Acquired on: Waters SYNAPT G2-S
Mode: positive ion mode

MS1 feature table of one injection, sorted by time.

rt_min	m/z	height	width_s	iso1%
13.74	616.320	5.1e2	13	-
13.74	840.571	3.9e2	48	-
13.77	902.527	7.4e2	23	-
13.77	570.458	5.7e2	46	-
13.77	613.483	4.5e2	15	-
13.77	329.250	4.1e2	52	-
13.77	686.550	3.7e2	15	-
13.77	834.609	3.6e2	15	-
13.83	625.363	3.1e3	15	35
13.83	647.345	2.4e3	13	39
13.83	576.506	1.3e3	115	-
13.83	627.478	8.6e2	46	-
13.83	526.430	6.9e2	27	-
13.83	628.595	5.6e2	13	-
13.83	740.635	5.5e2	21	-
13.83	659.520	3.6e2	19	-
13.86	493.390	1.2e3	29	35
13.86	312.362	6.2e2	8	-
13.86	749.512	6.2e2	83	-
13.86	629.471	5.4e2	17	-
13.86	947.788	5.0e2	24	-
13.86	666.552	4.4e2	55	-
13.89	617.512	5.1e2	50	-
13.89	468.378	4.9e2	27	-
13.89	628.438	4.3e2	13	-
13.89	950.802	4.0e2	52	-
13.89	482.407	3.9e2	35	-
13.93	482.402	4.4e2	21	-
13.93	519.403	3.7e2	48	-
13.96	629.335	2.3e3	18	29
13.96	162.063	8.6e2	32	-
13.96	963.791	7.9e2	15	-
13.96	369.353	7.4e2	30	-
13.96	632.559	7.3e2	38	-
13.96	793.672	5.9e2	33	-
13.96	870.561	5.8e2	13	-
13.96	947.492	4.8e2	30	-
13.96	645.308	4.7e2	27	-
13.96	949.516	4.2e2	31	-
13.96	615.488	4.0e2	23	-
